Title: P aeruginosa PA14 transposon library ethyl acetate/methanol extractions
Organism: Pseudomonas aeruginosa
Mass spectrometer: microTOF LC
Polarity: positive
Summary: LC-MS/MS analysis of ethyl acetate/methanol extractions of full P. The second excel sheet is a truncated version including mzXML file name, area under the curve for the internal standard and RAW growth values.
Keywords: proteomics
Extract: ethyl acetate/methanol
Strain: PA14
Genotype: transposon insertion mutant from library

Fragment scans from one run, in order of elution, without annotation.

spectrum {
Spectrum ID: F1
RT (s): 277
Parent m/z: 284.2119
m/z	Abundance
129.0628	4
132.0437	4
146.0629	37
147.0699	10
156.1038	4
158.0605	5
159.0707	21
162.0558	7
168.0792	5
172.0775	11
173.0851	4
174.0558	26
175.0643	100
176.0673	11
177.0441	4
184.0780	20
185.0852	11
186.0589	73
187.0550	3
188.0735	26
189.0777	5
198.0933	10
199.0971	4
200.0726	26
201.0856	6
202.0904	8
214.0903	3
215.0930	4
240.1470	4
}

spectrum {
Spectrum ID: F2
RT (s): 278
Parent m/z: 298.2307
m/z	Abundance
130.0650	4
158.0637	5
159.0696	80
160.0732	8
172.0780	100
173.0846	20
183.0685	5
184.0782	7
185.0853	6
186.0937	5
198.0933	10
199.0994	5
200.1083	3
210.0962	5
296.2019	17
}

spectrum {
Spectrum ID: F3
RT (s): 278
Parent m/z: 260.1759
m/z	Abundance
93.0587	8
104.0515	9
115.0487	5
120.0864	7
130.0639	9
146.0668	9
147.0723	16
159.0721	6
172.1023	8
175.0624	100
176.0652	15
186.0530	35
188.0723	31
189.0740	10
190.0832	10
198.0833	5
257.3188	8
258.1552	15
}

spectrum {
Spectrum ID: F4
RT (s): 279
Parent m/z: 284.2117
m/z	Abundance
128.0510	4
132.0485	3
133.0539	5
146.0626	30
147.0691	14
159.0722	18
172.0792	8
174.0572	33
175.0646	100
176.0709	8
184.0748	13
185.0864	8
186.0574	95
187.0637	5
188.0732	22
192.0655	6
198.0971	6
200.0739	8
201.0765	4
202.0884	16
216.0994	3
}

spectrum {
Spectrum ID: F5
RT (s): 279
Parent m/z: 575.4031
m/z	Abundance
175.0666	5
211.1282	3
286.1867	16
287.1908	5
288.1993	100
289.2011	13
296.1662	4
}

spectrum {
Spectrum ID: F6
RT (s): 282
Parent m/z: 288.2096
m/z	Abundance
146.0618	12
147.0689	11
148.0734	3
159.0704	5
162.0572	3
174.0589	5
175.0657	100
176.0699	14
186.0578	38
187.0619	5
188.0731	21
189.0777	6
202.0874	5
286.1846	55
}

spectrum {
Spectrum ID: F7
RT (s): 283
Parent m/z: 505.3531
m/z	Abundance
83.0858	9
93.0712	8
107.0837	14
110.1057	8
111.1128	13
115.0831	6
135.1237	17
153.1289	100
154.1275	10
171.1414	29
176.9951	9
189.1533	8
191.0075	8
200.1073	7
218.0471	5
240.0933	7
277.2079	5
284.0197	5
288.1981	9
290.1538	8
373.2453	9
440.1712	6
462.1971	5
471.0085	6
}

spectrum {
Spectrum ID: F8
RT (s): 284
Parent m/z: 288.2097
m/z	Abundance
146.0622	15
147.0693	11
159.0717	6
174.0571	7
175.0658	100
176.0693	13
186.0574	46
187.0601	6
188.0729	28
189.0784	9
200.0751	4
201.0796	3
202.0909	5
286.1863	59
}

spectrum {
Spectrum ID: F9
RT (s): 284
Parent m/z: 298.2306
m/z	Abundance
145.0556	4
158.0641	4
159.0709	100
160.0744	11
172.0781	86
173.0846	19
183.0693	6
184.0755	15
185.0850	6
186.0932	5
196.0775	4
198.0922	8
199.1001	5
210.0965	6
211.0986	4
224.1124	4
296.2032	35
}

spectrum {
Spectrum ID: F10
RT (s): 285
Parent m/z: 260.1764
m/z	Abundance
130.0642	9
146.0695	5
147.0694	17
158.0612	7
159.0805	7
171.0674	5
175.0669	100
176.0679	12
186.0541	14
188.0733	7
258.1585	13
}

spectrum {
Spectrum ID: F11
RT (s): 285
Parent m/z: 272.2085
m/z	Abundance
116.0561	15
146.0618	15
147.0726	12
158.0612	15
159.0697	86
160.0672	9
165.9789	19
168.0877	17
172.0776	34
173.0824	32
175.0686	30
184.0794	82
185.0789	33
186.0893	32
198.0837	11
214.0933	17
242.1519	11
270.1894	100
}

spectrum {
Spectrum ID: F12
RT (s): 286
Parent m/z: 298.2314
m/z	Abundance
145.0529	4
158.0605	4
159.0714	100
160.0743	11
172.0793	96
173.0848	21
184.0778	8
185.0839	4
186.0939	7
198.0930	7
296.2031	7
}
